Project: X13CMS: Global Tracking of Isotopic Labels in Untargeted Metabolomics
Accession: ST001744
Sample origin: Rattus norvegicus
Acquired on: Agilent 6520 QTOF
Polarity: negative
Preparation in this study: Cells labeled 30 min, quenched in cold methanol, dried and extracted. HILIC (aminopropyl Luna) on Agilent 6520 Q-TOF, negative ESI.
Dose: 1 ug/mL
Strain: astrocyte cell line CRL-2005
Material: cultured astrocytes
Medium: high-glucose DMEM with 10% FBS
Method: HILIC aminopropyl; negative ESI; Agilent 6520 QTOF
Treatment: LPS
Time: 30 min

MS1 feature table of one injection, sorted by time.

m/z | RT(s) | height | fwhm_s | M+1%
548.185 | 2069 | 6.8e3 | 16 | 20
178.969 | 2069 | 6.6e3 | 39 | -
521.074 | 2069 | 4.5e3 | 21 | 24
324.080 | 2069 | 2.9e3 | 28 | -
425.141 | 2070 | 1.1e4 | 18 | 20
462.110 | 2070 | 3.2e3 | 22 | -
118.951 | 2070 | 2.8e3 | 43 | -
122.983 | 2070 | 5.5e3 | 28 | -
483.089 | 2070 | 5.3e3 | 22 | -
449.104 | 2070 | 4.5e3 | 22 | -
180.951 | 2071 | 7.1e3 | 40 | -
279.045 | 2071 | 2.7e3 | 28 | -
60.994 | 2074 | 7.2e3 | 47 | -
274.102 | 2074 | 4.0e3 | 22 | -
195.048 | 2075 | 4.1e3 | 38 | -
95.973 | 2076 | 5.3e3 | 23 | -
144.976 | 2079 | 4.7e3 | 45 | -
304.114 | 2079 | 3.0e3 | 19 | -
118.048 | 2080 | 5.1e3 | 79 | -
154.060 | 2083 | 3.2e3 | 67 | -
145.096 | 2085 | 2.8e3 | 157 | -
61.989 | 2088 | 1.2e4 | 259 | -
181.005 | 2090 | 2.6e3 | 52 | -
248.074 | 2093 | 2.8e3 | 8 | -
122.973 | 2096 | 3.6e3 | 25 | -
114.980 | 2097 | 3.3e3 | 212 | -
247.042 | 2098 | 2.9e3 | 51 | -
179.049 | 2101 | 2.5e3 | 12 | -
166.956 | 2102 | 2.4e3 | 237 | -
92.034 | 2114 | 2.9e3 | 143 | -
194.922 | 2115 | 3.8e3 | 18 | -
497.162 | 2115 | 3.4e3 | 42 | -
143.021 | 2122 | 2.4e3 | 4 | -
248.076 | 2124 | 6.7e3 | 46 | 29
100.985 | 2127 | 8.3e3 | 351 | -
239.014 | 2134 | 3.6e3 | 45 | -
285.097 | 2142 | 3.2e3 | 147 | -
181.006 | 2145 | 2.4e3 | 198 | -
281.056 | 2145 | 3.1e3 | 20 | -
221.053 | 2147 | 3.0e3 | 131 | -
442.106 | 2148 | 3.3e3 | 30 | -
192.955 | 2148 | 2.8e3 | 374 | -
192.068 | 2148 | 2.6e3 | 178 | -
143.032 | 2149 | 2.5e3 | 23 | -
116.960 | 2151 | 7.1e3 | 311 | -
150.945 | 2157 | 2.7e3 | 257 | -
232.973 | 2168 | 2.4e3 | 88 | -
154.026 | 2171 | 4.1e3 | 35 | -
261.109 | 2175 | 5.5e3 | 27 | -
328.055 | 2181 | 1.2e4 | 61 | -
350.037 | 2185 | 2.4e3 | 64 | -
193.052 | 2187 | 4.9e3 | 319 | -
344.029 | 2187 | 4.2e3 | 56 | -
274.058 | 2189 | 3.1e3 | 138 | -
285.098 | 2200 | 3.4e3 | 54 | -
176.043 | 2205 | 3.0e3 | 260 | -
247.042 | 2206 | 3.4e3 | 91 | -
232.972 | 2213 | 2.5e3 | 38 | -
316.122 | 2215 | 3.1e3 | 28 | -
194.932 | 2216 | 5.0e3 | 27 | -
308.089 | 2222 | 8.6e3 | 36 | -
176.982 | 2223 | 8.6e3 | 338 | -
199.968 | 2225 | 5.5e3 | 27 | -
194.932 | 2228 | 4.6e3 | 14 | -
194.932 | 2242 | 4.3e3 | 12 | -
391.001 | 2248 | 3.4e3 | 42 | -
317.022 | 2249 | 3.6e3 | 29 | -
375.027 | 2251 | 1.0e4 | 42 | 25
143.030 | 2254 | 2.4e3 | 47 | -
667.183 | 2255 | 3.4e3 | 33 | 55
194.930 | 2259 | 4.1e3 | 8 | -
232.972 | 2261 | 2.5e3 | 24 | -
232.972 | 2272 | 2.8e3 | 19 | -
194.930 | 2281 | 5.0e3 | 7 | -
173.956 | 2282 | 4.9e3 | 255 | -
134.972 | 2295 | 7.7e3 | 322 | -
194.904 | 2297 | 7.8e3 | 14 | -
232.922 | 2299 | 6.2e3 | 204 | -
192.067 | 2299 | 2.5e3 | 74 | -
259.125 | 2300 | 4.1e3 | 26 | -
289.103 | 2303 | 2.6e3 | 27 | -
274.058 | 2305 | 2.9e3 | 90 | -
285.097 | 2307 | 3.8e3 | 213 | -
548.141 | 2307 | 2.6e3 | 29 | -
245.111 | 2309 | 6.9e3 | 26 | 18
154.946 | 2309 | 6.5e3 | 239 | -
528.162 | 2311 | 4.5e3 | 25 | 27
231.096 | 2312 | 9.4e3 | 23 | -
174.954 | 2312 | 5.7e3 | 193 | -
247.042 | 2312 | 3.2e3 | 114 | -
340.055 | 2313 | 5.7e3 | 20 | -
203.065 | 2317 | 4.3e3 | 39 | -
274.064 | 2319 | 2.6e3 | 8 | -
189.050 | 2322 | 6.8e3 | 29 | -
194.909 | 2326 | 9.8e3 | 52 | -
233.076 | 2328 | 5.7e3 | 17 | -
116.927 | 2329 | 5.0e3 | 206 | -
272.881 | 2329 | 3.3e3 | 84 | -
185.060 | 2330 | 4.3e3 | 14 | -
232.009 | 2332 | 2.7e3 | 20 | -
210.026 | 2334 | 1.2e4 | 19 | -
267.089 | 2334 | 8.1e3 | 23 | -
365.136 | 2334 | 5.6e3 | 38 | -
142.021 | 2335 | 2.5e3 | 14 | -
288.974 | 2337 | 2.7e3 | 21 | -
219.066 | 2337 | 2.4e3 | 22 | -
292.099 | 2338 | 2.8e3 | 23 | -
544.125 | 2338 | 2.4e3 | 6 | -
507.051 | 2339 | 9.8e3 | 27 | 34
188.055 | 2339 | 5.2e3 | 17 | -
429.075 | 2339 | 2.8e3 | 21 | -
379.093 | 2340 | 1.0e4 | 22 | 23
371.045 | 2340 | 7.0e3 | 22 | -
351.099 | 2342 | 9.9e3 | 25 | 24
545.155 | 2342 | 6.1e3 | 19 | -
159.065 | 2342 | 5.4e3 | 27 | -
32.981 | 2342 | 4.2e3 | 22 | -
218.065 | 2343 | 5.0e3 | 19 | -
685.193 | 2343 | 7.6e3 | 15 | 42
229.132 | 2343 | 6.2e3 | 21 | -
689.165 | 2343 | 4.6e3 | 16 | -
239.057 | 2344 | 1.0e4 | 19 | 13
174.040 | 2344 | 7.5e3 | 19 | -
431.064 | 2344 | 4.3e3 | 22 | -
585.027 | 2344 | 2.9e3 | 28 | -
395.063 | 2344 | 2.8e3 | 24 | -
373.079 | 2345 | 5.5e3 | 23 | -
192.061 | 2345 | 2.4e3 | 8 | -
194.934 | 2347 | 3.6e3 | 11 | -
99.042 | 2349 | 4.8e3 | 19 | -
189.071 | 2350 | 4.0e3 | 16 | -
217.103 | 2350 | 2.4e3 | 13 | -
145.050 | 2352 | 3.7e3 | 16 | -
300.047 | 2352 | 2.8e3 | 22 | -
194.931 | 2353 | 4.4e3 | 12 | -
143.031 | 2353 | 2.8e3 | 69 | -
173.081 | 2353 | 2.4e3 | 19 | -
178.966 | 2356 | 2.5e3 | 185 | -
131.034 | 2358 | 1.1e4 | 19 | -
238.977 | 2358 | 5.3e3 | 27 | -
232.924 | 2360 | 3.0e3 | 44 | -
152.985 | 2360 | 2.6e3 | 21 | -
139.000 | 2369 | 1.3e4 | 21 | -
257.028 | 2370 | 2.5e3 | 13 | -
289.014 | 2373 | 2.6e3 | 10 | -
196.070 | 2375 | 3.6e3 | 21 | -
143.032 | 2377 | 3.2e3 | 40 | -
99.042 | 2379 | 4.9e3 | 22 | -
234.027 | 2381 | 4.1e3 | 23 | -
171.005 | 2383 | 5.5e3 | 22 | -
154.947 | 2385 | 4.0e3 | 31 | -
103.003 | 2386 | 1.3e4 | 23 | -
650.033 | 2388 | 3.5e3 | 21 | -
194.937 | 2388 | 2.7e3 | 10 | -
305.541 | 2391 | 4.5e3 | 20 | -
611.086 | 2391 | 3.4e3 | 22 | -
644.023 | 2392 | 6.2e3 | 21 | -
296.054 | 2394 | 5.3e3 | 23 | -
259.020 | 2395 | 9.5e3 | 33 | -
129.019 | 2395 | 2.6e3 | 22 | -
193.047 | 2397 | 3.9e3 | 9 | -
463.033 | 2397 | 2.8e3 | 24 | -
71.014 | 2398 | 4.7e3 | 51 | -
268.995 | 2398 | 3.3e3 | 19 | -
136.988 | 2398 | 2.7e3 | 87 | -
447.058 | 2399 | 1.1e4 | 23 | 24
191.018 | 2401 | 3.8e3 | 12 | -
264.039 | 2401 | 2.7e3 | 21 | -
190.017 | 2402 | 8.4e3 | 17 | -
112.040 | 2402 | 6.6e3 | 39 | -
149.008 | 2402 | 2.7e3 | 11 | -
305.043 | 2403 | 4.1e3 | 17 | -
222.977 | 2403 | 3.4e3 | 11 | -
244.995 | 2403 | 3.0e3 | 8 | -
282.942 | 2403 | 6.7e3 | 8 | -
266.938 | 2403 | 5.5e3 | 13 | -
210.910 | 2404 | 7.2e3 | 11 | -
288.886 | 2404 | 5.9e3 | 11 | -
342.909 | 2404 | 5.0e3 | 8 | -
261.007 | 2406 | 3.9e3 | 17 | -
357.098 | 2406 | 2.7e3 | 16 | -
593.044 | 2407 | 5.1e3 | 33 | -
208.952 | 2407 | 3.8e3 | 15 | -
230.933 | 2408 | 2.5e3 | 19 | -
572.065 | 2409 | 6.9e3 | 29 | -
535.032 | 2409 | 2.6e3 | 25 | -
285.028 | 2410 | 6.4e3 | 34 | -
525.041 | 2410 | 3.5e3 | 27 | -
587.023 | 2410 | 2.9e3 | 22 | -
568.052 | 2412 | 3.3e3 | 27 | -
573.067 | 2412 | 3.2e3 | 31 | -
576.078 | 2412 | 3.0e3 | 29 | -
545.024 | 2413 | 4.1e3 | 29 | -
232.917 | 2413 | 2.9e3 | 6 | -
570.058 | 2414 | 3.7e3 | 27 | -
282.017 | 2414 | 3.1e3 | 32 | -
691.011 | 2414 | 2.5e3 | 22 | -
363.006 | 2415 | 8.4e3 | 22 | -
97.960 | 2418 | 6.2e3 | 24 | -
195.926 | 2418 | 4.8e3 | 22 | -
